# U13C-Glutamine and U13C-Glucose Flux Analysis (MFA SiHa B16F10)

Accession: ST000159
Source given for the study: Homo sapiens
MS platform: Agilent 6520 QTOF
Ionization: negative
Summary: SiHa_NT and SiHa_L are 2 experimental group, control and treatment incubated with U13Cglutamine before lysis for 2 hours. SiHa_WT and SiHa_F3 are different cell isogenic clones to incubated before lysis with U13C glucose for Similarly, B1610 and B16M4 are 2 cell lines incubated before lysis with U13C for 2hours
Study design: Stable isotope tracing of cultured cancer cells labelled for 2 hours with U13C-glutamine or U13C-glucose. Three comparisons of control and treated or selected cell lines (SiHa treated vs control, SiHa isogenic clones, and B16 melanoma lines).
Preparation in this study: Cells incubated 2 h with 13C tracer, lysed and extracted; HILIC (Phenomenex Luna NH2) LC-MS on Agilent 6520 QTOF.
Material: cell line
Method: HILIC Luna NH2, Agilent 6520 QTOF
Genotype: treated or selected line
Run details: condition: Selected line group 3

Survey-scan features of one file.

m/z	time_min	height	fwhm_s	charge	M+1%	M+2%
288.057	12.70	2.3e3	29	-	-	-
180.953	12.70	1.7e3	36	-	-	-
406.159	12.70	1.2e3	45	-	-	-
254.907	12.77	1.7e3	20	-	-	-
276.942	12.79	4.0e3	147	-	-	-
456.836	12.79	1.1e3	61	-	-	-
273.037	12.80	1.7e3	18	-	-	-
94.981	12.82	2.5e3	87	-	-	-
352.862	12.82	1.1e3	43	-	-	-
243.063	12.82	1.1e3	24	-	-	-
358.888	12.87	1.8e3	34	-	-	-
258.987	12.89	2.3e3	35	-	-	-
289.065	12.89	1.9e3	35	-	-	-
434.855	12.89	1.5e3	56	-	-	-
328.892	12.89	1.1e3	37	-	-	-
289.061	12.90	2.1e3	39	-	-	-
331.267	12.92	1.3e3	34	1	28	-
298.921	12.92	1.1e3	34	-	-	-
256.914	12.92	1.1e3	27	-	-	-
267.072	12.95	3.7e3	16	1	18	-
230.927	12.99	1.6e3	61	-	-	-
406.158	13.00	1.2e3	42	-	-	-
222.928	13.02	1.6e3	57	-	-	-
310.924	13.04	1.8e3	10	-	-	-
253.021	13.05	1.3e3	46	-	-	-
208.071	13.05	1.1e3	17	-	-	-
181.009	13.09	2.9e3	24	-	-	-
164.973	13.09	1.8e3	47	-	-	-
314.924	13.10	1.3e3	12	-	-	-
376.904	13.10	1.1e3	5	-	-	-
178.981	13.12	1.4e3	24	-	-	-
247.040	13.14	2.0e3	11	-	-	-
202.055	13.14	1.1e3	17	-	-	-
286.905	13.15	1.1e3	27	-	-	-
328.893	13.17	1.3e3	23	-	-	-
336.954	13.17	1.2e3	6	-	-	-
254.908	13.19	1.6e3	34	-	-	-
336.905	13.20	2.0e3	23	-	-	-
253.019	13.20	1.6e3	7	-	-	-
198.911	13.22	1.4e3	51	-	-	-
334.896	13.24	4.0e3	57	-	-	-
415.060	13.24	3.3e3	19	-	-	-
352.942	13.24	1.2e3	12	-	-	-
358.049	13.25	1.9e3	17	-	-	-
292.892	13.25	1.7e3	107	-	-	-
337.071	13.25	1.4e3	18	-	-	-
314.928	13.25	1.4e3	11	-	-	-
437.044	13.25	1.2e3	19	-	-	-
399.005	13.27	2.5e3	18	-	-	-
263.006	13.27	1.4e3	8	-	-	-
285.046	13.27	1.4e3	22	-	-	-
482.988	13.27	1.2e3	18	-	-	-
124.964	13.27	1.1e3	28	-	-	-
156.953	13.29	4.7e3	57	-	-	-
377.022	13.29	2.9e3	18	-	-	-
440.866	13.29	1.3e3	16	-	-	-
336.959	13.29	1.3e3	15	-	-	-
391.286	13.30	1.3e3	50	-	-	-
158.950	13.30	1.3e3	21	-	-	-
400.867	13.34	2.9e3	59	-	-	-
176.929	13.34	2.3e3	58	-	-	-
233.047	13.35	1.9e3	43	-	-	-
285.097	13.35	1.8e3	29	-	-	-
227.101	13.35	1.5e3	22	-	-	-
331.265	13.37	1.1e3	4	-	-	-
98.952	13.39	2.8e3	139	-	-	-
164.968	13.39	2.2e3	17	-	-	-
216.921	13.39	1.6e3	44	-	-	-
138.943	13.40	3.4e3	43	-	-	-
357.026	13.40	1.5e3	18	-	-	-
416.268	13.40	1.4e3	44	-	-	-
162.961	13.40	1.3e3	61	-	-	-
167.079	13.42	1.2e3	55	-	-	-
291.057	13.45	1.4e3	6	-	-	-
253.024	13.45	1.4e3	21	-	-	-
263.068	13.45	1.2e3	7	-	-	-
156.018	13.49	2.3e3	16	-	-	-
154.057	13.49	1.3e3	8	-	-	-
157.022	13.50	2.2e3	14	-	-	-
185.091	13.50	1.5e3	55	-	-	-
259.977	13.52	1.5e3	19	-	-	-
381.960	13.52	1.2e3	8	-	-	-
155.010	13.54	1.9e3	13	-	-	-
263.070	13.54	1.1e3	8	-	-	-
325.047	13.55	1.3e3	14	-	-	-
133.035	13.57	3.2e3	12	-	-	-
345.025	13.57	1.4e3	12	-	-	-
252.036	13.57	1.3e3	20	-	-	-
306.081	13.57	1.2e3	6	-	-	-
379.957	13.59	2.0e3	23	-	-	-
315.989	13.59	1.8e3	19	-	-	-
136.043	13.59	1.5e3	17	-	-	-
274.995	13.59	1.3e3	13	-	-	-
278.005	13.59	1.1e3	21	-	-	-
288.003	13.60	1.3e3	18	-	-	-
228.050	13.60	1.3e3	10	-	-	-
102.056	13.60	1.2e3	14	-	-	-
305.077	13.60	1.2e3	17	-	-	-
250.032	13.62	2.3e3	22	-	-	-
301.065	13.62	2.2e3	11	-	-	-
303.073	13.62	2.0e3	12	-	-	-
366.066	13.62	1.1e3	16	-	-	-
340.073	13.64	3.2e3	13	-	-	-
360.048	13.64	1.9e3	13	-	-	-
304.075	13.64	1.6e3	10	-	-	-
208.067	13.64	1.5e3	20	-	-	-
401.044	13.64	1.3e3	16	-	-	-
341.995	13.64	1.1e3	11	-	-	-
337.063	13.65	4.7e3	13	1	34	-
210.026	13.65	2.9e3	22	-	-	-
131.045	13.65	2.7e3	18	-	-	-
173.041	13.65	2.6e3	21	-	-	-
321.101	13.65	1.8e3	15	-	-	-
343.084	13.65	1.4e3	13	-	-	-
399.036	13.65	1.3e3	16	-	-	-
365.063	13.65	1.2e3	15	-	-	-
172.041	13.67	4.7e3	20	-	-	-
359.044	13.67	3.9e3	15	-	-	-
316.085	13.67	3.4e3	12	-	-	-
341.076	13.67	3.1e3	13	-	-	-
362.055	13.67	2.7e3	15	-	-	-
129.038	13.67	2.5e3	16	-	-	-
342.080	13.67	2.2e3	15	-	-	-
318.092	13.69	4.6e3	13	-	-	-
361.051	13.69	4.4e3	15	-	-	-
320.098	13.69	3.1e3	12	-	-	-
363.058	13.69	3.1e3	12	-	-	-
313.987	13.69	2.4e3	20	-	-	-
364.060	13.69	1.6e3	12	-	-	-
277.003	13.69	1.6e3	29	-	-	-
273.992	13.70	4.8e3	23	-	-	-
285.998	13.70	1.8e3	22	-	-	-
363.975	13.70	1.2e3	18	-	-	-
211.033	13.74	1.2e3	17	-	-	-
275.999	13.75	2.8e3	23	-	-	-
831.136	13.80	1.7e3	13	1	58	61
247.043	13.80	1.6e3	5	-	-	-
853.117	13.80	1.2e3	11	1	63	75
193.054	13.82	1.2e3	11	-	-	-
227.201	13.84	1.1e3	42	-	-	-
274.052	13.84	1.1e3	20	-	-	-
263.069	13.87	1.2e3	9	-	-	-
160.062	13.87	1.2e3	16	-	-	-
724.075	13.89	3.2e3	20	-	-	-
689.099	13.89	2.5e3	21	1	25	-
584.017	13.89	1.9e3	21	-	-	-
672.136	13.90	1.6e3	20	-	-	-
750.031	13.90	1.2e3	21	-	-	-
542.058	13.92	3.4e3	21	1	56	-
550.086	13.92	2.1e3	21	1	26	-
728.050	13.92	1.8e3	20	-	-	-
416.268	13.92	1.4e3	81	-	-	-
544.067	13.92	1.4e3	24	-	-	-
706.057	13.94	3.9e3	21	1	27	12
746.059	13.94	1.8e3	20	-	-	-
729.082	13.94	1.6e3	21	-	-	-
711.080	13.94	1.4e3	18	1	31	-
255.022	13.94	1.2e3	16	-	-	-
275.106	13.95	1.6e3	45	-	-	-
192.069	13.95	1.4e3	49	-	-	-
208.069	13.95	1.3e3	9	-	-	-
605.997	13.95	1.3e3	22	-	-	-
146.099	13.97	1.4e3	10	-	-	-
668.121	13.99	2.0e3	22	-	-	-
164.965	13.99	1.4e3	9	-	-	-
202.054	13.99	1.3e3	44	-	-	-
725.075	13.99	1.3e3	20	-	-	-
235.181	13.99	1.2e3	50	-	-	-
473.286	13.99	1.1e3	55	-	-	-
221.060	13.99	1.1e3	19	-	-	-
285.098	14.00	1.7e3	91	-	-	-
666.114	14.00	1.1e3	21	-	-	-
564.040	14.02	1.7e3	22	-	-	-
196.995	14.04	1.2e3	8	-	-	-
230.927	14.10	1.3e3	38	-	-	-
174.059	14.17	1.9e3	79	-	-	-
164.970	14.17	1.5e3	39	-	-	-
134.973	14.19	2.6e3	116	-	-	-
233.047	14.20	2.3e3	82	-	-	-
253.022	14.20	2.3e3	46	-	-	-
198.964	14.20	2.2e3	15	-	-	-
177.038	14.20	1.9e3	60	-	-	-
216.921	14.20	1.7e3	45	-	-	-
234.925	14.20	1.7e3	27	-	-	-
124.964	14.20	1.5e3	39	-	-	-
285.047	14.24	1.6e3	85	-	-	-
196.994	14.24	1.3e3	25	-	-	-
232.063	14.25	1.1e3	52	-	-	-
441.134	14.27	1.3e3	50	-	-	-
255.025	14.27	1.1e3	14	-	-	-
286.910	14.29	1.3e3	32	-	-	-
263.006	14.34	1.3e3	19	-	-	-
254.959	14.37	2.3e3	39	-	-	-
320.093	14.37	1.3e3	18	-	-	-
288.121	14.39	1.3e3	8	-	-	-
234.923	14.40	1.8e3	24	-	-	-
146.039	14.40	1.8e3	10	-	-	-
283.266	14.40	1.3e3	10	-	-	-
433.295	14.44	1.4e3	13	-	-	-
288.117	14.44	1.4e3	20	-	-	-
